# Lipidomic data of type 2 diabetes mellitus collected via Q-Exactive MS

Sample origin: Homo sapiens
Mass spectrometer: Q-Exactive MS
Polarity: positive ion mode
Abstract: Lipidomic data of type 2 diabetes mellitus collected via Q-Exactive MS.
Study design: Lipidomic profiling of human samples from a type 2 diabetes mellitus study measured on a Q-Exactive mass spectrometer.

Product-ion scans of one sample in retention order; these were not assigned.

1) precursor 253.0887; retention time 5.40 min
mz,intensity
59.0611,100
92.0238,3
108.9267,33
116.9680,48
126.9370,5
132.9627,8
168.9838,22
193.0022,4
195.0360,45

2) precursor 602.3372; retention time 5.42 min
mz,intensity
57.9660,4
81.0190,81
81.0705,5
94.0267,22
104.0710,4
108.0424,4
136.0731,6
146.0920,6
150.0892,8
164.1042,4
178.1198,8
189.0421,4
195.0351,5
206.1512,7
217.0176,100
220.1664,5
221.1742,86
222.1808,8
249.1696,5
250.1771,99
266.1723,40
362.3009,17
406.2922,8
408.3065,19
452.2688,4
587.9775,4
596.7954,4

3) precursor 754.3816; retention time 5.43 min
mz,intensity
62.0069,2
92.0177,4
92.0233,11
116.9678,3
531.4314,3
559.3986,3
624.7300,3
754.3807,100

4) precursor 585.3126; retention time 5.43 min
mz,intensity
116.9680,68
195.0358,100
299.1385,43
300.1419,4
540.3779,4
541.3856,3

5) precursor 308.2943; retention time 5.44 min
mz,intensity
55.0549,11
67.0547,11
69.0705,24
72.0450,100
81.0703,17
83.0859,13
95.0859,21
97.1014,5
109.1015,4
114.0915,17
128.1068,12
142.1227,10
149.0234,10
156.1380,8
266.2839,5

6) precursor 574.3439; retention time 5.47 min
mz,intensity
116.9680,65
195.0358,100

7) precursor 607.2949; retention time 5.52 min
mz,intensity
59.0611,4
83.0861,4
89.0600,19
93.0692,3
93.9967,3
95.0859,5
133.0855,7
189.0176,4
195.0358,7
217.0174,100
276.7531,3
279.0829,4
310.3807,3
350.1538,4
385.7812,4
413.2654,58
466.0726,5

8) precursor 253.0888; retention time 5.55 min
mz,intensity
59.0611,100
92.0215,5
108.9267,37
116.9681,47
126.9370,7
132.9629,10
150.9554,5
168.9837,20
195.0358,46

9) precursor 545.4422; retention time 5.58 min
mz,intensity
57.0707,4
59.0611,4
71.0862,4
81.0705,4
82.0924,3
95.0855,4
100.1122,5
104.1072,24
116.9678,15
135.1166,5
176.8757,4
177.0906,6
182.8472,4
184.0737,6
195.0350,33
208.1430,7
209.1284,16
218.1298,6
259.8275,4
292.2009,48
442.7939,5
487.2768,6
509.3538,15
528.3425,6
528.4157,100
529.4144,14

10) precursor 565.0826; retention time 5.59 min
mz,intensity
89.0601,6
116.9680,57
118.9835,4
133.0858,4
159.0146,4
184.8565,3
195.0358,100
268.9495,7
310.9965,5
329.0067,9
371.0536,64
372.0568,3

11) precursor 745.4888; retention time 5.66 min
mz,intensity
121.1012,3
135.0803,23
149.0958,14
163.1478,8
191.1428,100
192.1467,5
644.3683,4
745.4882,65

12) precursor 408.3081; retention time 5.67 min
mz,intensity
81.0190,100
81.0704,3
92.0227,4
93.0703,3
94.0267,40
95.0347,6
108.0423,9
122.0577,7
136.0730,9
150.0887,13
164.1045,13
178.1197,14
192.1361,6
206.1512,16
220.1667,9
221.1745,74
222.1801,6
248.1612,5
250.1772,88
251.1811,5
266.1722,19
362.3014,9
363.3074,3

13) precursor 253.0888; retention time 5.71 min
mz,intensity
59.0611,100
108.9267,9
116.9680,41
168.9834,5
195.0358,40

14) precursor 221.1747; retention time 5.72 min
mz,intensity
57.0709,3
58.0658,3
81.0190,100
81.0704,5
90.9769,15
92.0216,16
94.0266,63
95.0346,12
98.9756,17
104.9682,4
108.0422,6
116.9864,3
118.9837,32
119.0491,13
122.0577,3
147.1166,4
150.0890,6
161.0305,7
161.0959,5
161.1311,3
163.0745,4
164.1047,7
178.1216,22
192.1371,4
203.1416,5

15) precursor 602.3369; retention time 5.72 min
mz,intensity
59.0611,4
81.0191,47
94.0266,17
104.1073,4
164.1047,3
178.1199,3
184.0731,8
206.1516,4
217.0177,100
220.1668,9
221.1745,56
250.1775,48
266.1717,14
362.3017,7

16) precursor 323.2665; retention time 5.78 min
mz,intensity
62.9824,26
69.0705,5
70.0659,3
83.0221,100
83.0858,6
92.0211,9
97.1019,4
109.1017,3
148.9346,4
240.2677,32
263.2341,21
282.2781,30
283.2756,4
323.2667,48

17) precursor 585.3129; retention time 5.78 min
mz,intensity
116.9681,81
134.9786,3
195.0358,100
217.0179,3
299.1392,11

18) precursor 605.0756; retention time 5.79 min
mz,intensity
100.1123,5
116.9681,14
184.0736,7
195.0373,10
217.0175,100
237.0823,9
368.4241,91
369.4274,24
411.0467,6

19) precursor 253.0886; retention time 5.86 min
mz,intensity
59.0611,100
108.9268,44
116.9681,57
126.9369,6
132.9628,10
168.9839,25
195.0360,50

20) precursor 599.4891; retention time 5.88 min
mz,intensity
57.0706,10
58.0658,3
125.0711,5
126.0551,3
208.1443,14
209.1283,20
218.1283,11
292.2014,100
293.2061,7
344.1970,4
470.3745,19
480.3584,3
536.4209,5
554.4305,59
555.4350,10
599.4871,21

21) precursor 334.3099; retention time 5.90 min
mz,intensity
55.0253,6
55.0550,7
63.9617,5
67.0548,58
69.0704,14
71.0861,10
81.0704,82
83.0861,7
92.0204,30
93.0703,13
95.0858,100
107.0854,8
109.1014,68
119.0858,6
121.1015,14
123.1167,16
133.1012,11
135.1167,24
137.1324,8
149.1320,9
162.8704,6
208.2110,6
269.0029,8
293.9908,8
306.1592,27
317.2836,78
334.3084,76

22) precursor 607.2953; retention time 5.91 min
mz,intensity
59.0612,4
89.0601,6
92.0213,13
100.1123,5
116.9679,4
195.0358,7
217.0174,100
301.1409,5
326.1635,5
370.4315,4
413.2657,38
482.0897,3
522.7207,3
562.3796,10
591.3563,4

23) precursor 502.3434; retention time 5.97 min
mz,intensity
57.0706,5
133.0648,4
177.0906,5
289.0984,18
345.1608,40
401.2233,100
402.2259,10
457.2856,61
458.2882,6
502.3407,7

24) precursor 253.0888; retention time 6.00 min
mz,intensity
59.0611,100
108.9267,39
116.9680,57
126.9369,5
132.9629,13
150.9551,5
168.9838,24
193.0027,4
195.0359,46

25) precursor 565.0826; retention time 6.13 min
mz,intensity
89.0602,8
116.9681,65
118.9838,3
159.0145,4
184.8554,3
195.0358,100
268.9494,6
310.9964,6
329.0070,8
353.0450,3
371.0537,71
372.0577,4

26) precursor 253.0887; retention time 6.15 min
mz,intensity
59.0611,100
92.0238,4
108.9267,37
116.9681,55
126.9370,5
132.9628,10
150.9552,4
168.9837,24
195.0358,42

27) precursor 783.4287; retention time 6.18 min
mz,intensity
116.9681,70
184.0730,15
195.0359,100

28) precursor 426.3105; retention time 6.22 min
mz,intensity
57.0706,3
69.0703,3
92.0232,11
217.0180,3
376.3179,8
390.3335,100
391.3348,9
426.3101,48

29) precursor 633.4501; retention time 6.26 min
mz,intensity
57.0705,16
92.0200,13
116.9670,3
195.0355,4
242.1058,14
243.0889,15
252.0872,4
326.1619,100
472.2353,3
504.3280,4
588.3899,54
589.3920,6
633.4473,25

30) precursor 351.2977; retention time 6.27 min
mz,intensity
83.0220,100
109.0448,4
123.0240,6
133.1038,3
150.0709,3
191.0979,4
212.0865,4
253.1132,3
268.2990,9
281.1319,5
291.2650,19
324.1500,30
351.2972,75

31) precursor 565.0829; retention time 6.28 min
mz,intensity
89.0601,6
116.9680,58
118.9836,3
159.0144,3
195.0358,100
268.9492,7
310.9960,7
329.0066,9
371.0536,56

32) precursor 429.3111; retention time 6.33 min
mz,intensity
59.0605,3
90.0554,5
165.0906,11
376.3178,8
377.3207,4
390.3333,100
391.3369,58
392.3399,16
429.3111,24

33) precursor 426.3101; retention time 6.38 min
mz,intensity
376.3179,7
390.3333,100
391.3369,11
426.3100,43

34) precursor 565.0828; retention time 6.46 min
mz,intensity
89.0601,7
116.9680,63
118.9838,4
159.0142,4
184.8557,4
195.0358,100
268.9489,7
310.9968,5
329.0071,9
371.0537,69
372.0571,4

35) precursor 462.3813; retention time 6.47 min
mz,intensity
59.0611,100
60.0815,16
68.0590,4
71.0861,4
81.0704,5
83.0857,4
92.0228,17
120.0809,33
149.0947,4
180.1018,23
292.2976,4
418.3324,9

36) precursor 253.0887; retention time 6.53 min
mz,intensity
59.0611,100
92.0214,5
108.9267,35
116.9680,51
126.9370,6
132.9626,12
168.9835,27
193.0028,4
195.0359,45

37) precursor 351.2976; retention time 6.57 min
mz,intensity
83.0220,100
83.0609,5
105.0698,4
109.0448,5
123.0240,5
138.0710,4
150.0710,5
162.0719,4
171.1195,5
191.0977,4
212.0866,6
253.1130,5
268.2993,20
281.1330,6
291.2654,21
311.3052,7
324.1500,40
351.2975,59

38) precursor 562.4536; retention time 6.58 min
mz,intensity
116.9681,92
134.9785,13
152.9890,5
195.0358,96
237.0824,100
326.3778,40
327.3798,4
368.4237,13

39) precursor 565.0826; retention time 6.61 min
mz,intensity
89.0601,7
116.9680,57
118.9837,4
133.0857,4
134.9783,4
195.0358,100
268.9491,5
310.9968,6
329.0060,7
371.0535,59
372.0549,3

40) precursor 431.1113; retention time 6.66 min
mz,intensity
57.0707,4
58.0658,4
59.0611,5
81.0704,4
90.9770,3
92.0237,4
95.0862,4
98.0968,13
109.1014,3
116.9681,100
132.0651,4
134.9786,12
150.0760,5
152.9892,4
156.1378,10
174.1487,24
195.0359,78
237.0824,70
237.1046,4
268.2997,5
297.2784,5
412.3417,4
413.3422,5

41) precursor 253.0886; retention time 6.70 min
mz,intensity
59.0611,100
108.9267,42
116.9680,53
126.9372,8
132.9627,14
150.9555,4
168.9837,28
193.0029,4
195.0357,43

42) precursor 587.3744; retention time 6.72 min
mz,intensity
59.0611,6
92.0221,4
116.9680,34
117.9719,4
195.0357,32
196.0390,10
217.0174,100
393.0352,15
393.3437,22

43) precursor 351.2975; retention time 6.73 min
mz,intensity
83.0220,100
268.2989,14
281.1311,3
291.2650,19
310.3096,3
324.1499,17
351.2971,61

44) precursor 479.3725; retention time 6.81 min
mz,intensity
57.0705,21
67.0548,57
69.0704,27
71.0860,19
79.0547,26
81.0704,47
83.0859,25
93.0702,35
95.0857,31
107.0857,33
109.1012,100
119.0850,34
121.1015,20
133.1007,40
135.1167,20
149.1323,27
155.1062,46
173.1170,73
187.1326,59
233.2255,51
259.2417,22
293.2466,25
387.3240,19
401.3389,18
411.3254,26
439.1420,57
461.3616,21
479.3665,64

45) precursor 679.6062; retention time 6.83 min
mz,intensity
59.0611,23
83.0220,61
291.2652,8
351.2971,100
352.3006,9
639.4553,5
663.4531,6

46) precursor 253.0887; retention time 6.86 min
mz,intensity
59.0611,100
108.9267,16
116.9680,43
132.9630,4
168.9837,10
195.0358,41

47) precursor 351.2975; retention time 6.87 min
mz,intensity
83.0220,100
268.2988,6
291.2654,21
324.1503,13
351.2973,62

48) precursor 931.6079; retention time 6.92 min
mz,intensity
69.0348,5
83.0496,4
147.1164,8
159.0800,3
215.1427,6
223.0513,32
241.0617,5
244.9965,4
268.2991,55
271.2048,8
279.1136,13
311.3052,12
335.1758,5
397.0597,3
433.1531,10
453.1219,10
509.1846,18
565.2469,9
621.3091,100
622.3126,12

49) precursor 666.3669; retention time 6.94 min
mz,intensity
57.0706,14
69.0352,5
83.0497,5
147.1164,10
159.0803,5
215.1422,5
223.0513,29
241.0616,4
244.9975,5
271.2048,6
279.1137,11
321.0275,3
335.1772,5
377.0916,4
433.1537,11
453.1223,8
509.1840,16
565.2462,7
621.3093,100
622.3133,18
666.3672,21

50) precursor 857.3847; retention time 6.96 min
mz,intensity
116.9680,100
134.9784,9
152.9887,5
184.0731,6
195.0357,96
236.1664,4
237.0824,85

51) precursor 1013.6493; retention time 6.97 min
mz,intensity
217.0173,16
393.0352,28
393.3442,28
394.4383,6
643.2906,100
644.2926,16
